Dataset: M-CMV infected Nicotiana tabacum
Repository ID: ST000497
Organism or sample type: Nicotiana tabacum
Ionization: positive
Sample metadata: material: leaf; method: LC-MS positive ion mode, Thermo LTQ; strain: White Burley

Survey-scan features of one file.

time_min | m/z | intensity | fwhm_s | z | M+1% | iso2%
0.64 | 621.5 | 1.1e4 | 1 | - | - | -
0.64 | 915.8 | 1.0e4 | 2 | - | - | -
0.65 | 342.3 | 4.6e4 | 2 | - | - | -
0.65 | 380.2 | 4.4e4 | 1 | - | - | -
0.65 | 112.9 | 3.4e4 | 2 | - | - | -
0.65 | 549.0 | 3.3e4 | 2 | - | - | -
0.65 | 623.0 | 3.0e4 | 3 | 1 | 38 | -
0.65 | 366.8 | 2.4e4 | 1 | - | - | -
0.65 | 980.0 | 2.3e4 | 2 | - | - | -
0.65 | 624.9 | 2.2e4 | 3 | - | - | -
0.65 | 222.2 | 2.2e4 | 2 | - | - | -
0.65 | 976.9 | 2.0e4 | 2 | - | - | -
0.65 | 988.5 | 2.0e4 | 2 | 1 | 84 | -
0.65 | 536.9 | 1.9e4 | 2 | - | - | -
0.65 | 144.1 | 1.7e4 | 1 | - | - | -
0.65 | 722.9 | 1.7e4 | 3 | - | - | -
0.65 | 501.9 | 1.6e4 | 2 | - | - | -
0.65 | 973.7 | 1.6e4 | 3 | - | - | -
0.65 | 944.7 | 1.6e4 | 1 | - | - | -
0.65 | 620.1 | 1.5e4 | 2 | - | - | -
0.65 | 728.2 | 1.4e4 | 2 | - | - | -
0.65 | 903.4 | 1.4e4 | 1 | 1 | 86 | -
0.65 | 660.2 | 1.3e4 | 2 | - | - | -
0.65 | 679.5 | 1.3e4 | 3 | - | - | -
0.65 | 899.6 | 1.3e4 | 2 | - | - | -
0.65 | 731.7 | 1.2e4 | 1 | - | - | -
0.65 | 934.7 | 1.2e4 | 3 | - | - | -
0.65 | 640.8 | 1.1e4 | 3 | - | - | -
0.65 | 848.8 | 1.1e4 | 6 | - | - | -
0.65 | 943.7 | 1.1e4 | 3 | - | - | -
0.65 | 733.8 | 1.1e4 | 2 | - | - | -
0.65 | 902.1 | 1.1e4 | 2 | - | - | -
0.65 | 561.1 | 1.0e4 | 2 | - | - | -
0.65 | 949.6 | 1.0e4 | 3 | 1 | 56 | -
0.65 | 160.2 | 1.0e4 | 3 | - | - | -
0.65 | 156.0 | 3.9e4 | 1 | - | - | -
0.65 | 193.9 | 2.4e4 | 2 | - | - | -
0.65 | 891.9 | 1.1e4 | 3 | 1 | 57 | -
0.65 | 564.8 | 1.1e4 | 3 | - | - | -
0.65 | 825.8 | 1.0e4 | 2 | - | - | -
0.66 | 320.0 | 2.5e4 | 1 | - | - | -
0.66 | 277.1 | 1.7e4 | 4 | - | - | -
0.67 | 321.0 | 3.6e4 | 2 | 1 | 16 | -
0.67 | 334.0 | 2.4e4 | 2 | - | - | -
0.68 | 152.1 | 5.1e4 | 3 | - | - | -
0.68 | 338.4 | 4.9e4 | 2 | - | - | -
0.68 | 356.3 | 4.7e4 | 2 | - | - | -
0.68 | 411.5 | 4.5e4 | 2 | 1 | 29 | -
0.68 | 291.0 | 4.5e4 | 1 | - | - | -
0.68 | 335.0 | 4.4e4 | 2 | 1 | 21 | -
0.68 | 151.1 | 4.0e4 | 9 | - | - | -
0.68 | 189.1 | 3.5e4 | 2 | - | - | -
0.68 | 89.0 | 2.9e4 | 9 | - | - | -
0.68 | 251.0 | 1.6e4 | 2 | - | - | -
0.68 | 250.1 | 1.6e4 | 3 | - | - | -
0.69 | 332.2 | 3.5e4 | 3 | - | - | -
0.69 | 490.1 | 3.3e4 | 2 | 1 | 9 | -
0.69 | 324.1 | 2.3e4 | 2 | - | - | -
0.69 | 350.1 | 1.9e4 | 3 | 1 | 26 | -
0.69 | 323.4 | 1.6e4 | 2 | - | - | -
0.69 | 306.3 | 1.6e4 | 4 | - | - | -
0.69 | 221.1 | 1.5e4 | 5 | - | - | -
0.69 | 333.3 | 1.4e4 | 4 | - | - | -
0.69 | 345.3 | 1.1e4 | 2 | - | - | -
0.69 | 201.2 | 4.2e4 | 3 | - | - | -
0.69 | 248.1 | 2.3e4 | 2 | - | - | -
0.69 | 141.1 | 1.4e4 | 5 | - | - | -
0.69 | 140.1 | 1.4e4 | 7 | - | - | -
0.69 | 331.4 | 1.2e4 | 3 | - | - | -
0.69 | 252.1 | 1.2e4 | 2 | - | - | -
0.69 | 268.2 | 1.2e4 | 4 | - | - | -
0.70 | 166.1 | 4.5e4 | 2 | - | - | -
0.70 | 360.2 | 3.1e4 | 6 | 1 | 39 | -
0.70 | 85.0 | 2.6e4 | 4 | - | - | -
0.70 | 285.1 | 1.7e4 | 3 | - | - | -
0.70 | 194.4 | 1.7e4 | 2 | - | - | -
0.71 | 159.1 | 5.3e4 | 3 | - | - | -
0.71 | 261.0 | 3.1e4 | 3 | - | - | -
0.71 | 195.0 | 3.0e4 | 3 | - | - | -
0.71 | 249.1 | 2.9e4 | 3 | - | - | -
0.71 | 325.2 | 2.5e4 | 2 | - | - | -
0.71 | 219.1 | 2.1e4 | 4 | - | - | -
0.71 | 220.1 | 2.0e4 | 3 | - | - | -
0.71 | 346.1 | 1.3e4 | 2 | 1 | 39 | -
0.71 | 300.0 | 1.2e4 | 4 | - | - | -
0.71 | 262.2 | 1.2e4 | 3 | - | - | -
0.71 | 167.1 | 5.7e4 | 3 | - | - | -
0.72 | 129.0 | 5.7e4 | 2 | - | - | -
0.72 | 100.0 | 3.0e4 | 2 | - | - | -
0.72 | 153.2 | 2.8e4 | 4 | - | - | -
0.72 | 246.3 | 1.6e4 | 2 | - | - | -
0.72 | 256.2 | 1.5e4 | 3 | - | - | -
0.72 | 358.4 | 1.4e4 | 2 | - | - | -
0.72 | 281.3 | 1.1e4 | 3 | - | - | -
0.73 | 132.0 | 4.4e4 | 2 | - | - | -
0.73 | 88.0 | 2.4e4 | 10 | - | - | -
0.73 | 146.1 | 2.3e4 | 4 | - | - | -
0.73 | 247.2 | 1.2e4 | 4 | - | - | -
0.73 | 108.1 | 1.2e4 | 8 | - | - | -
0.73 | 373.4 | 4.4e4 | 3 | - | - | -
0.73 | 203.2 | 4.2e4 | 4 | - | - | -
0.73 | 280.1 | 3.2e4 | 27 | - | - | -
0.73 | 111.0 | 1.8e4 | 5 | - | - | -
0.73 | 110.1 | 1.7e4 | 4 | - | - | -
0.74 | 150.2 | 5.4e4 | 2 | - | - | -
0.74 | 162.3 | 2.4e4 | 3 | - | - | -
0.74 | 236.2 | 1.1e4 | 3 | - | - | -
0.75 | 231.0 | 5.4e4 | 2 | - | - | -
0.75 | 234.2 | 4.1e4 | 2 | - | - | -
0.75 | 125.0 | 1.5e4 | 5 | - | - | -
0.75 | 532.3 | 1.5e4 | 2 | 1 | 26 | -
0.75 | 455.2 | 1.3e4 | 2 | 1 | 19 | -
0.75 | 394.1 | 1.2e4 | 3 | - | - | -
0.75 | 307.9 | 3.0e4 | 3 | - | - | -
0.75 | 222.2 | 2.2e4 | 5 | - | - | -
0.75 | 235.2 | 1.3e4 | 4 | - | - | -
0.76 | 417.0 | 5.2e4 | 3 | 1 | 20 | -
0.76 | 370.2 | 3.2e4 | 2 | 1 | 36 | -
0.76 | 115.1 | 2.4e4 | 18 | - | - | -
0.76 | 255.1 | 2.3e4 | 2 | - | - | -
0.76 | 251.2 | 2.0e4 | 4 | - | - | -
0.76 | 277.3 | 1.7e4 | 5 | - | - | -
0.76 | 369.5 | 1.3e4 | 3 | - | - | -
0.76 | 340.1 | 1.2e4 | 2 | - | - | -
0.76 | 492.2 | 1.1e4 | 3 | - | - | -
0.77 | 276.2 | 4.3e4 | 2 | - | - | -
0.77 | 161.1 | 3.7e4 | 4 | - | - | -
0.77 | 99.0 | 2.7e4 | 8 | - | - | -
0.77 | 143.1 | 2.0e4 | 24 | - | - | -
0.78 | 101.0 | 3.7e4 | 27 | - | - | -
0.78 | 244.2 | 1.6e4 | 3 | - | - | -
0.79 | 265.3 | 1.1e4 | 3 | - | - | -
0.79 | 224.2 | 1.9e4 | 19 | - | - | -
0.80 | 225.1 | 3.9e4 | 4 | - | - | -
0.80 | 302.1 | 1.0e4 | 3 | - | - | -
0.81 | 184.1 | 3.6e4 | 3 | - | - | -
0.81 | 782.7 | 1.5e4 | 2 | - | - | -
0.81 | 240.2 | 1.3e4 | 2 | - | - | -
0.81 | 365.3 | 1.5e4 | 4 | - | - | -
0.81 | 784.1 | 1.1e4 | 2 | - | - | -
0.83 | 522.2 | 5.5e4 | 2 | 1 | 23 | 6
0.83 | 738.0 | 3.5e4 | 2 | 1 | 38 | -
0.83 | 127.1 | 3.5e4 | 3 | - | - | -
0.83 | 343.1 | 3.1e4 | 3 | - | - | -
0.83 | 195.0 | 2.5e4 | 2 | - | - | -
0.83 | 269.2 | 1.8e4 | 2 | - | - | -
0.83 | 97.0 | 1.7e4 | 2 | - | - | -
0.83 | 684.0 | 1.7e4 | 2 | 1 | 54 | 23
0.83 | 289.2 | 1.2e4 | 2 | - | - | -
0.83 | 179.1 | 4.0e4 | 2 | - | - | -
0.83 | 123.1 | 2.2e4 | 5 | - | - | -
0.83 | 396.2 | 1.1e4 | 3 | - | - | -
0.83 | 324.5 | 1.0e4 | 3 | - | - | -
0.84 | 246.2 | 1.9e4 | 5 | - | - | -
0.84 | 218.2 | 1.2e4 | 3 | - | - | -
0.85 | 264.3 | 5.4e4 | 2 | 1 | 23 | -
0.85 | 306.2 | 1.3e4 | 3 | - | - | -
0.85 | 395.8 | 1.1e4 | 4 | - | - | -
0.85 | 380.0 | 1.7e4 | 3 | - | - | -
0.86 | 182.1 | 3.7e4 | 5 | - | - | -
0.86 | 247.3 | 3.0e4 | 3 | - | - | -
0.86 | 190.2 | 2.8e4 | 3 | - | - | -
0.88 | 267.2 | 5.2e4 | 2 | 1 | 21 | -
0.88 | 256.1 | 5.0e4 | 2 | - | - | -
0.88 | 162.1 | 5.0e4 | 2 | - | - | -
0.88 | 249.1 | 5.0e4 | 2 | 1 | 24 | -
0.88 | 206.2 | 4.4e4 | 3 | - | - | -
0.88 | 247.9 | 3.6e4 | 4 | - | - | -
0.88 | 192.1 | 3.1e4 | 2 | - | - | -
0.88 | 197.3 | 2.1e4 | 3 | - | - | -
0.88 | 293.2 | 1.9e4 | 3 | - | - | -
0.88 | 240.1 | 1.3e4 | 5 | - | - | -
0.88 | 158.1 | 1.2e4 | 7 | - | - | -
0.88 | 157.0 | 3.3e4 | 4 | - | - | -
0.88 | 203.2 | 3.2e4 | 2 | - | - | -
0.88 | 236.2 | 2.8e4 | 2 | - | - | -
0.88 | 245.2 | 2.8e4 | 2 | - | - | -
0.88 | 320.1 | 1.3e4 | 3 | - | - | -
0.88 | 419.7 | 1.1e4 | 2 | - | - | -
0.88 | 228.2 | 1.1e4 | 3 | - | - | -
0.88 | 216.2 | 1.0e4 | 5 | - | - | -
0.90 | 436.9 | 2.6e4 | 3 | 1 | 20 | -
0.90 | 369.1 | 4.8e4 | 2 | 1 | 17 | -
0.90 | 244.2 | 4.4e4 | 2 | - | - | -
0.90 | 271.0 | 4.2e4 | 1 | - | - | -
0.90 | 209.0 | 2.4e4 | 3 | - | - | -
0.91 | 340.1 | 3.1e4 | 4 | - | - | -
0.91 | 132.2 | 2.6e4 | 2 | - | - | -
0.91 | 414.0 | 2.2e4 | 3 | 1 | 24 | -
0.91 | 610.1 | 1.9e4 | 3 | 1 | 28 | 15
0.91 | 624.2 | 1.0e4 | 2 | 1 | 29 | -
0.92 | 522.2 | 2.5e4 | 2 | 1 | 26 | -
0.92 | 391.2 | 1.6e4 | 19 | - | - | -
0.93 | 303.1 | 3.6e4 | 3 | - | - | -
0.93 | 144.1 | 3.1e4 | 2 | - | - | -
0.94 | 212.0 | 3.3e4 | 2 | 1 | 21 | -
0.94 | 263.2 | 1.6e4 | 4 | - | - | -
0.94 | 487.1 | 5.7e4 | 1 | 1 | 21 | 6
0.94 | 395.1 | 3.3e4 | 2 | - | - | -
0.94 | 341.2 | 2.7e4 | 3 | 1 | 34 | 16
